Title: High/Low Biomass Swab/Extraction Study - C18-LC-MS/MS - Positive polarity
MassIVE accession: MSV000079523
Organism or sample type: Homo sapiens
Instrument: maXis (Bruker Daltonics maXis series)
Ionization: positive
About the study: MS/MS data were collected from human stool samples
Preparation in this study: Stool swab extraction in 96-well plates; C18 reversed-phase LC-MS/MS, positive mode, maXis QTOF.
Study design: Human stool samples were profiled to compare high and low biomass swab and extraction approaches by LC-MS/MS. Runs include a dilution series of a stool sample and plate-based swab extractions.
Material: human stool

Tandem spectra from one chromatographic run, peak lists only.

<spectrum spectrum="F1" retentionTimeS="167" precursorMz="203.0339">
<mz_array>188.124 185.115 184.923 169.121 163.009 162.006 161.009 156.946 148.100 143.996 143.829 130.098 124.034 119.085 102.981 100.857</mz_array>
<intensity_array>53 43 40 35 52 46 19 42 47 100 34 34 39 36 19 4</intensity_array>
</spectrum>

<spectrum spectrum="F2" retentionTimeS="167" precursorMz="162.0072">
<mz_array>162.008 153.956 151.064 145.014 144.002 141.060 139.982 138.980 137.983 117.981 117.047 113.958 105.069 104.006 84.961 80.944</mz_array>
<intensity_array>66 61 100 67 88 84 86 59 56 47 23 92 83 67 70 64</intensity_array>
</spectrum>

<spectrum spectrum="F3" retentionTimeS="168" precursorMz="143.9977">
<mz_array>133.980 133.061 131.996 131.962 125.981 125.961 122.089 122.021 121.967 104.011 103.027 84.960 80.940</mz_array>
<intensity_array>58 51 16 50 40 36 12 55 51 100 51 78 57</intensity_array>
</spectrum>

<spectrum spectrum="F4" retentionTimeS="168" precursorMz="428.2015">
<mz_array>428.202 426.275 410.202 405.137 403.170 384.286 379.101 354.248 342.040 341.250 322.051 313.823 300.837 254.094 245.138 184.071 161.123 104.120</mz_array>
<intensity_array>100 26 33 21 23 21 21 21 25 21 29 23 22 27 25 56 22 24</intensity_array>
</spectrum>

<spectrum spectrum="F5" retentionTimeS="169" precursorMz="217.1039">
<mz_array>217.104 213.075 211.983 204.134 200.044 190.957 179.001 177.979 176.935 172.097 158.079 158.055 133.968 131.978 129.996 122.967 105.037 95.045</mz_array>
<intensity_array>100 16 12 11 11 15 15 14 11 10 11 11 12 10 19 16 14 12</intensity_array>
</spectrum>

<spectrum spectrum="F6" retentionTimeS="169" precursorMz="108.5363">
<mz_array>97.026 88.111 88.022</mz_array>
<intensity_array>92 43 100</intensity_array>
</spectrum>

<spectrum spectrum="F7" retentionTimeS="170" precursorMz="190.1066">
<mz_array>190.109 183.137 178.111 171.988 169.108 169.070 167.978 167.039 166.982 149.966 149.033 147.972 131.969 131.084 130.086 121.968 87.047 84.962</mz_array>
<intensity_array>33 14 21 15 15 17 100 14 15 18 17 16 15 14 24 16 17 14</intensity_array>
</spectrum>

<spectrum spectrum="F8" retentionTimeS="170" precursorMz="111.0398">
<mz_array>106.142 106.078 100.022 99.013 97.029 89.056 88.021 87.874 87.000</mz_array>
<intensity_array>12 24 50 59 50 10 100 30 54</intensity_array>
</spectrum>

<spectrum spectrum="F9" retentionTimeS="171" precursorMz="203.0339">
<mz_array>200.024 190.101 187.996 180.015 163.022 162.010 160.984 159.007 150.983 144.995 143.995 142.058 134.049 130.091 113.960 101.948 101.057 84.962</mz_array>
<intensity_array>77 66 62 74 78 62 68 78 74 78 100 60 61 60 59 76 58 76</intensity_array>
</spectrum>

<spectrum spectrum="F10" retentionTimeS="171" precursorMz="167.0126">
<mz_array>159.087 155.988 155.041 154.967 153.032 152.043 148.088 148.015 143.996 131.071 126.006 125.986 121.979 106.961 105.034 97.990 97.105 84.960</mz_array>
<intensity_array>49 40 50 33 53 76 54 43 87 34 52 100 63 38 30 35 50 47</intensity_array>
</spectrum>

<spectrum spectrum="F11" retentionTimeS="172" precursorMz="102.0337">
<mz_array>97.935 97.027 94.086 89.908 88.951 88.023 84.959 82.055 82.004 79.018 78.938</mz_array>
<intensity_array>7 39 14 10 10 100 20 14 11 80 12</intensity_array>
</spectrum>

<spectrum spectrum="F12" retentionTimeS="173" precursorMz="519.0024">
<mz_array>515.687 508.009 507.504 498.986 498.488 494.793 485.167 471.142 457.315 451.965 433.997 377.886 374.012 326.832 276.855 256.909 233.081 158.143</mz_array>
<intensity_array>38 40 33 68 100 46 38 33 35 38 47 32 38 35 34 38 43 43</intensity_array>
</spectrum>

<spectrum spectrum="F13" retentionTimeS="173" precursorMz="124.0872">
<mz_array>124.087 106.994 104.083 104.024 95.024 91.031 82.022</mz_array>
<intensity_array>100 24 28 39 30 55 38</intensity_array>
</spectrum>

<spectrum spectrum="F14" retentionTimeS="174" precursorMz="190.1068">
<mz_array>190.104 187.182 168.974 167.979 163.026 152.087 149.966 148.972 147.969 136.939 130.086 129.055 127.959 121.979 120.973 108.944 105.962 87.046</mz_array>
<intensity_array>100 23 27 82 26 24 65 29 25 30 54 24 24 33 29 26 36 26</intensity_array>
</spectrum>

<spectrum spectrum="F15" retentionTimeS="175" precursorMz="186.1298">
<mz_array>181.016 164.125 164.020 164.000 163.114 162.006 160.029 151.977 145.103 143.998 141.961 128.951 128.022 127.037 126.945 125.986 118.043 84.958</mz_array>
<intensity_array>37 52 47 38 100 68 39 51 47 38 52 43 41 41 38 43 51 41</intensity_array>
</spectrum>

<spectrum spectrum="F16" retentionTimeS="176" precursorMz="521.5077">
<mz_array>508.007 507.497 499.611 498.993 498.492 479.160 470.409 459.801 454.941 442.502 438.345 394.092 377.902 348.984 330.046 329.988 246.919 211.092</mz_array>
<intensity_array>40 62 40 42 100 35 35 40 55 37 38 39 37 36 38 43 38 38</intensity_array>
</spectrum>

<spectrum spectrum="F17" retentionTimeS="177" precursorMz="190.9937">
<mz_array>190.991 168.982 167.978 162.005 161.065 149.969 145.019 131.087 130.087 128.018 125.986 122.974 108.938 107.956 101.073 98.979 98.957 97.998</mz_array>
<intensity_array>19 17 100 16 22 17 20 22 63 18 19 21 22 19 18 16 16 20</intensity_array>
</spectrum>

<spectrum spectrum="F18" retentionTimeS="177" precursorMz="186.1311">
<mz_array>186.132 181.958 181.021 180.022 163.946 162.006 154.060 146.038 145.018 144.988 143.995 141.001 119.980 101.063 87.047 85.104 84.959 81.071</mz_array>
<intensity_array>100 51 58 89 88 97 62 62 70 49 90 53 62 61 68 46 56 79</intensity_array>
</spectrum>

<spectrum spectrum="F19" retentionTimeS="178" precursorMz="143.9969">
<mz_array>143.999 141.053 125.984 122.058 122.023 121.968 104.010 102.995 102.968 101.950 97.992 84.959 84.048</mz_array>
<intensity_array>100 51 52 68 50 35 61 45 42 50 72 39 46</intensity_array>
</spectrum>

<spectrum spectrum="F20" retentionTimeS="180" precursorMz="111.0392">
<mz_array>109.037 101.003 100.012 99.012 97.025 96.009 90.931 88.022 87.000</mz_array>
<intensity_array>32 9 44 100 37 32 30 76 39</intensity_array>
</spectrum>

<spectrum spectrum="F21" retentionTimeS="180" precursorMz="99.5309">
<mz_array>97.029 88.022 86.999 79.020</mz_array>
<intensity_array>100 80 69 21</intensity_array>
</spectrum>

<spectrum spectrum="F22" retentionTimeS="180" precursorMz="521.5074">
<mz_array>498.985 498.549 498.493 442.492 413.947 390.885 377.886 354.802 333.805 330.168 322.226 256.839 256.040 252.988 225.997 129.055 107.964 95.008</mz_array>
<intensity_array>48 34 100 43 40 24 26 27 32 26 27 35 26 45 27 60 28 32</intensity_array>
</spectrum>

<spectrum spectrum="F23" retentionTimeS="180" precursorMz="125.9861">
<mz_array>125.990 116.964 109.039 84.960</mz_array>
<intensity_array>17 12 14 100</intensity_array>
</spectrum>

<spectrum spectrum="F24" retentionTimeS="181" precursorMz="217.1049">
<mz_array>217.106 215.015 204.051 194.066 183.102 179.100 176.930 175.968 160.074 158.083 157.976 144.099 143.998 142.025 132.990 125.988 96.995 95.088</mz_array>
<intensity_array>100 8 10 10 9 17 9 6 13 13 13 14 12 11 8 18 10 13</intensity_array>
</spectrum>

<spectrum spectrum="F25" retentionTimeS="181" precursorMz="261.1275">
<mz_array>261.130 238.927 229.969 229.155 221.998 220.023 219.134 216.891 214.147 203.028 193.001 186.114 178.932 151.113 148.056 143.998 120.078 84.961</mz_array>
<intensity_array>100 19 32 38 28 22 23 28 27 44 22 32 32 31 30 49 23 39</intensity_array>
</spectrum>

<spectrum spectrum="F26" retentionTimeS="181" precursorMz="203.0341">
<mz_array>191.075 180.967 180.017 178.996 177.987 163.023 163.003 162.010 160.983 143.995 143.965 140.996 120.070 112.981 105.036 95.083 89.058 84.959</mz_array>
<intensity_array>36 29 25 31 22 31 35 100 30 80 22 29 22 38 31 35 33 36</intensity_array>
</spectrum>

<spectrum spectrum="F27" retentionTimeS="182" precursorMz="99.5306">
<mz_array>97.986 97.027 88.024 87.006 79.014</mz_array>
<intensity_array>18 100 30 20 17</intensity_array>
</spectrum>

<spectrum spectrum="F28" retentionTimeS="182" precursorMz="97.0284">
<mz_array>86.028</mz_array>
<intensity_array>100</intensity_array>
</spectrum>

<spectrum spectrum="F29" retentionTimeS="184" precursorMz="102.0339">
<mz_array>100.030 97.044 97.028 92.055 88.023 84.961 79.018</mz_array>
<intensity_array>6 8 29 7 100 9 40</intensity_array>
</spectrum>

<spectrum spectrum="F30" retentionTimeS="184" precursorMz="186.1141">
<mz_array>180.016 172.993 172.097 167.108 165.114 163.969 163.115 163.034 162.002 159.969 158.011 157.879 145.107 144.019 143.997 127.097 116.974 97.971</mz_array>
<intensity_array>39 37 42 48 36 40 100 49 30 37 32 43 56 44 42 33 41 45</intensity_array>
</spectrum>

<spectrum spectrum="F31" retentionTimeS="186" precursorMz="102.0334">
<mz_array>102.032 100.036 97.029 96.958 92.909 91.026 90.019 89.026 88.024 87.943 82.020 79.096 79.017</mz_array>
<intensity_array>25 14 39 12 5 17 5 10 100 11 11 6 91</intensity_array>
</spectrum>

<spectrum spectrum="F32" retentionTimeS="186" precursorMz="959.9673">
<mz_array>959.965 958.001 952.461 874.529 810.421 757.391 736.531 699.177 677.338 659.380 507.490 484.524 475.013 451.661 421.392 363.968 233.066 172.103</mz_array>
<intensity_array>52 53 49 66 50 50 50 100 52 49 50 47 51 54 65 56 51 47</intensity_array>
</spectrum>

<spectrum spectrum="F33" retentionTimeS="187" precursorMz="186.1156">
<mz_array>180.018 174.062 166.959 165.010 164.122 163.114 162.009 145.108 143.997 142.965 127.094 124.032 123.079 121.990 116.003 115.962 106.037 84.960</mz_array>
<intensity_array>52 40 41 40 36 71 40 51 100 36 35 63 43 42 39 48 42 33</intensity_array>
</spectrum>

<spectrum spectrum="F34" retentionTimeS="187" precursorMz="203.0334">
<mz_array>188.124 184.169 184.088 180.022 179.984 179.004 170.007 163.062 162.009 144.000 138.931 133.031 129.087 129.064 119.915 116.019 97.987 84.958</mz_array>
<intensity_array>49 60 51 57 38 61 60 62 54 99 37 57 35 54 38 33 100 47</intensity_array>
</spectrum>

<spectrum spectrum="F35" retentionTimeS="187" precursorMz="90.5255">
<mz_array>89.024 88.985 88.023 87.006 80.036 79.018 77.000</mz_array>
<intensity_array>21 10 100 11 4 91 26</intensity_array>
</spectrum>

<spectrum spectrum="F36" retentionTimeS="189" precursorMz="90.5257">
<mz_array>89.024 88.024 87.995 87.930 87.876 87.000 79.037 79.017</mz_array>
<intensity_array>22 87 28 20 20 24 4 100</intensity_array>
</spectrum>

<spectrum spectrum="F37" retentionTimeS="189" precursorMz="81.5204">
<mz_array>79.214 79.018</mz_array>
<intensity_array>28 100</intensity_array>
</spectrum>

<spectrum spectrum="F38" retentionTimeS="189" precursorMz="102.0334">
<mz_array>100.032 97.028 93.949 91.026 90.019 89.022 88.074 88.023 79.018</mz_array>
<intensity_array>11 37 5 11 9 4 5 100 72</intensity_array>
</spectrum>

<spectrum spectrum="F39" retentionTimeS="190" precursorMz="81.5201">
<mz_array>79.017 76.831</mz_array>
<intensity_array>100 22</intensity_array>
</spectrum>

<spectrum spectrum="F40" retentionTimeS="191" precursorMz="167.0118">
<mz_array>162.006 157.017 155.864 151.105 149.964 145.014 144.961 143.997 143.962 128.040 126.952 125.987 125.088 124.088 111.965 105.034 97.075 84.958</mz_array>
<intensity_array>97 51 39 33 41 23 42 100 36 41 39 67 45 46 43 39 57 71</intensity_array>
</spectrum>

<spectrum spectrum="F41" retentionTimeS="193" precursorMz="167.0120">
<mz_array>165.030 163.097 162.006 149.969 149.023 148.044 143.998 143.034 135.047 127.151 127.059 125.986 125.032 124.085 105.028 102.968 88.955 84.961</mz_array>
<intensity_array>39 37 38 38 36 42 55 36 36 41 30 100 34 32 30 30 30 73</intensity_array>
</spectrum>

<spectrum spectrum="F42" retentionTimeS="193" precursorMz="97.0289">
<mz_array>97.514 97.072</mz_array>
<intensity_array>100 46</intensity_array>
</spectrum>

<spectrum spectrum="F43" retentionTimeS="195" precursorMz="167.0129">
<mz_array>162.103 162.008 153.988 152.036 149.968 143.996 131.079 126.006 125.986 124.084 119.082 115.051 108.045 106.060 105.976 105.031 102.972 84.959</mz_array>
<intensity_array>23 58 40 25 43 61 31 29 54 29 22 28 21 21 31 37 23 100</intensity_array>
</spectrum>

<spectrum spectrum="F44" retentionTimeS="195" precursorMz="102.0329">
<mz_array>99.026 98.030 97.029 91.028 90.997 89.020 88.068 88.024 84.961 81.042 80.019 79.018 75.010</mz_array>
<intensity_array>5 6 30 11 10 15 20 100 6 5 16 39 10</intensity_array>
</spectrum>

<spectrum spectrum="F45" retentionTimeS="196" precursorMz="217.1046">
<mz_array>217.105 207.969 206.073 204.091 204.057 192.027 187.103 183.102 176.085 159.005 158.086 158.058 143.038 139.983 113.968 108.976 107.983 105.036</mz_array>
<intensity_array>100 24 22 25 23 21 26 21 22 25 23 23 28 24 21 22 25 44</intensity_array>
</spectrum>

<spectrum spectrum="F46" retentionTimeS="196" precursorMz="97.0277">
<mz_array>89.505 81.988</mz_array>
<intensity_array>100 7</intensity_array>
</spectrum>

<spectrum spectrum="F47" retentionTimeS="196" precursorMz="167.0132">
<mz_array>162.010 152.998 149.983 148.904 143.997 140.991 139.983 139.048 132.076 127.890 126.965 126.004 125.984 124.087 123.117 116.002 106.973 84.960</mz_array>
<intensity_array>38 38 33 53 43 42 34 38 43 36 40 54 100 49 42 34 52 94</intensity_array>
</spectrum>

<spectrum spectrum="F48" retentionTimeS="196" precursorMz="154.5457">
<mz_array>145.017 143.072 142.998 141.975 134.030 132.048 127.111 126.024 123.051 114.049 113.964 109.014 106.039 105.032 102.028 98.987</mz_array>
<intensity_array>33 29 46 68 77 100 41 40 15 37 54 61 56 47 59 40</intensity_array>
</spectrum>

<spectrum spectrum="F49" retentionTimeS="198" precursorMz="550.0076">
<mz_array>548.362 544.917 526.502 519.000 507.521 490.124 470.189 405.492 401.005 362.854 341.934 339.419 337.106 285.015 233.990 168.979 151.979 115.960</mz_array>
<intensity_array>35 37 41 100 43 37 38 44 39 36 35 49 99 35 43 36 36 43</intensity_array>
</spectrum>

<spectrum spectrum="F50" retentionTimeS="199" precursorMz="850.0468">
<mz_array>850.045 810.006 807.999 794.915 725.843 690.174 533.868 526.781 524.743 509.211 471.941 355.075 345.065 333.962 300.927 259.955 228.906 123.046</mz_array>
<intensity_array>34 28 100 22 22 32 29 28 30 22 34 26 22 23 22 28 24 25</intensity_array>
</spectrum>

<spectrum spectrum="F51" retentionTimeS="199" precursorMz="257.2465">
<mz_array>257.245 248.744 239.157 234.005 231.086 231.046 222.953 217.035 215.004 205.947 195.123 181.015 179.097 144.981 139.112 138.959 123.079 94.071</mz_array>
<intensity_array>100 95 90 95 83 85 92 65 63 90 95 80 87 57 75 73 68 73</intensity_array>
</spectrum>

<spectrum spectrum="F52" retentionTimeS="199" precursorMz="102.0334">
<mz_array>100.032 97.992 97.028 97.005 92.036 91.024 88.042 88.023 84.959 84.009 79.085 79.017</mz_array>
<intensity_array>17 17 17 17 18 7 11 84 13 12 11 100</intensity_array>
</spectrum>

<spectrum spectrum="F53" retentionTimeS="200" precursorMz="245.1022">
<mz_array>245.100 239.930 238.105 235.083 218.099 211.135 209.115 209.040 204.941 186.113 186.036 186.009 176.029 166.035 137.963 134.127 124.092 87.043</mz_array>
<intensity_array>100 44 70 47 57 58 77 56 67 76 74 48 79 79 50 59 47 62</intensity_array>
</spectrum>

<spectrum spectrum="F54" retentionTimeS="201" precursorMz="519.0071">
<mz_array>510.580 507.505 505.704 499.002 498.486 474.727 454.933 454.009 428.416 380.985 359.242 276.032 247.932 231.065 227.925 219.099 198.915 160.004</mz_array>
<intensity_array>48 84 38 38 100 37 36 41 36 44 44 59 66 36 49 39 38 35</intensity_array>
</spectrum>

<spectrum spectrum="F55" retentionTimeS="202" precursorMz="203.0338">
<mz_array>200.047 196.999 180.022 178.994 178.003 177.044 167.180 166.920 162.006 160.961 144.091 144.070 143.996 130.086 116.003 97.992 87.030 84.959</mz_array>
<intensity_array>61 32 38 54 49 36 46 36 85 39 38 71 98 100 43 56 55 52</intensity_array>
</spectrum>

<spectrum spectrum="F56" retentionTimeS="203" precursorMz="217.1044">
<mz_array>217.105 195.943 195.045 195.003 194.008 191.007 176.983 176.930 175.913 175.041 172.089 170.988 166.025 160.991 135.959 131.974 116.002 105.032</mz_array>
<intensity_array>100 12 12 9 10 11 14 11 11 9 13 10 11 15 11 11 14 15</intensity_array>
</spectrum>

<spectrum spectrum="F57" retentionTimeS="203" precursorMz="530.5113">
<mz_array>528.009 519.007 510.135 510.005 499.500 470.099 446.861 413.903 401.981 397.137 396.970 388.139 386.464 361.170 291.099 271.794 256.896 211.057</mz_array>
<intensity_array>49 100 40 90 64 44 42 44 39 39 52 44 39 55 48 43 46 51</intensity_array>
</spectrum>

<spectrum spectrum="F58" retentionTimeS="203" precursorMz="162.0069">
<mz_array>162.004 154.082 154.030 151.068 144.916 143.994 141.058 140.058 140.032 139.984 139.962 137.986 128.050 124.010 117.041 111.025 99.970 98.973</mz_array>
<intensity_array>56 63 49 52 53 39 44 53 46 100 42 41 44 59 62 49 41 41</intensity_array>
</spectrum>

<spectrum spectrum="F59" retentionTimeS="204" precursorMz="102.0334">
<mz_array>97.990 97.027 91.028 88.023 79.018</mz_array>
<intensity_array>8 37 7 100 50</intensity_array>
</spectrum>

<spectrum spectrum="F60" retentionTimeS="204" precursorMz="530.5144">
<mz_array>519.519 519.001 511.030 510.508 509.983 490.256 469.400 454.878 436.981 434.959 395.893 392.101 337.101 288.784 272.043 261.023 233.079 215.093</mz_array>
<intensity_array>51 100 39 42 52 53 40 48 45 52 53 42 43 41 46 44 45 44</intensity_array>
</spectrum>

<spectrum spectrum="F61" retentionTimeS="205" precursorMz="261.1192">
<mz_array>243.156 238.033 221.039 207.966 203.033 201.069 187.059 186.112 175.910 171.795 165.958 160.988 158.013 143.991 119.087 116.073 102.065 96.052</mz_array>
<intensity_array>42 67 38 38 100 41 40 64 50 46 53 46 41 39 67 42 38 58</intensity_array>
</spectrum>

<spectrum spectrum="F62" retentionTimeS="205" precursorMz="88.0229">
<mz_array>88.023 82.249</mz_array>
<intensity_array>100 19</intensity_array>
</spectrum>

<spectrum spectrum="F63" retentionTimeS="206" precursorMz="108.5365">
<mz_array>104.979 99.011 98.987 97.990 97.030 79.016</mz_array>
<intensity_array>28 85 72 69 100 79</intensity_array>
</spectrum>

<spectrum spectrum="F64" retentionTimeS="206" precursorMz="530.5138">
<mz_array>527.264 519.005 511.012 510.095 501.568 498.496 482.508 466.536 463.847 449.239 412.695 393.024 369.959 339.947 332.974 331.206 291.921 203.039</mz_array>
<intensity_array>63 78 95 62 55 70 66 72 79 59 74 71 60 57 67 89 100 59</intensity_array>
</spectrum>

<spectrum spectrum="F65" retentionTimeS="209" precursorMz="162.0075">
<mz_array>162.006 149.062 148.941 146.038 145.000 143.999 143.960 143.003 139.982 127.088 121.975 116.966 116.002 105.037 101.956 97.992 92.028 84.960</mz_array>
<intensity_array>94 64 26 55 66 100 39 56 55 38 56 35 77 33 28 42 63 46</intensity_array>
</spectrum>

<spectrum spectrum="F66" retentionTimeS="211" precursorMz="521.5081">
<mz_array>507.996 507.498 503.949 499.000 498.487 489.503 469.056 433.236 407.373 398.370 386.980 377.465 313.091 311.805 295.263 285.876 241.000 211.129</mz_array>
<intensity_array>27 29 15 25 100 13 15 14 15 15 14 14 13 17 13 15 23 14</intensity_array>
</spectrum>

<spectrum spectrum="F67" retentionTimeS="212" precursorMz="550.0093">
<mz_array>540.490 535.988 526.987 526.503 526.001 519.509 511.520 509.993 451.948 345.132 337.100 329.068 324.070 307.815 247.939 244.781 233.088 115.960</mz_array>
<intensity_array>34 34 42 35 34 34 40 58 35 38 100 37 42 40 38 36 42 43</intensity_array>
</spectrum>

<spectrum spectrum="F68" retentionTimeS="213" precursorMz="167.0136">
<mz_array>163.022 162.011 155.988 149.971 143.996 142.977 142.960 139.980 131.034 127.064 126.972 125.987 124.087 114.966 110.057 87.043 84.959 80.013</mz_array>
<intensity_array>40 42 28 28 54 50 22 31 24 25 20 100 33 23 26 33 87 21</intensity_array>
</spectrum>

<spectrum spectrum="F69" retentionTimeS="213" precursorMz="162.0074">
<mz_array>162.008 160.067 151.064 145.002 143.992 140.060 139.980 139.055 137.052 126.990 121.970 102.055 101.950</mz_array>
<intensity_array>30 29 25 21 28 30 100 42 39 29 13 10 36</intensity_array>
</spectrum>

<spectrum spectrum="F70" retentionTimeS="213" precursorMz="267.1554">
<mz_array>267.156 263.125 249.158 237.063 229.032 226.015 213.046 212.032 205.001 203.963 203.909 196.079 187.111 186.119 172.092 153.040 95.084 87.043</mz_array>
<intensity_array>98 30 28 37 45 16 40 22 22 25 38 50 37 100 34 53 37 25</intensity_array>
</spectrum>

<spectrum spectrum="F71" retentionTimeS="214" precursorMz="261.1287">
<mz_array>261.128 250.160 244.118 242.178 239.041 238.007 237.942 212.012 203.039 203.008 197.007 162.010 160.989 158.975 145.053 143.995 101.948 97.990</mz_array>
<intensity_array>100 13 11 15 9 12 11 9 21 13 9 13 13 13 12 24 12 9</intensity_array>
</spectrum>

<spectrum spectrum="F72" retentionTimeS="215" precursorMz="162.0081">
<mz_array>160.042 154.997 151.108 151.064 151.037 146.852 145.103 143.994 141.999 139.982 139.053 131.055 129.044 127.111 125.984 88.072 88.022 84.960</mz_array>
<intensity_array>57 43 53 100 69 58 40 67 53 54 67 69 42 41 60 48 45 56</intensity_array>
</spectrum>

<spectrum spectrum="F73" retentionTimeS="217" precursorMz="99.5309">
<mz_array>98.024 97.031 96.015 91.024 90.948 88.022 87.004 79.017</mz_array>
<intensity_array>50 61 52 56 47 100 56 89</intensity_array>
</spectrum>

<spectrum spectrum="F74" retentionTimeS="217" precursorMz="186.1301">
<mz_array>186.133 181.129 164.120 163.957 163.114 162.914 161.990 146.103 145.973 145.108 144.992 143.999 128.092 127.092 125.986 105.032 99.062 84.961</mz_array>
<intensity_array>29 28 34 27 100 29 27 30 31 24 30 43 24 39 42 29 26 25</intensity_array>
</spectrum>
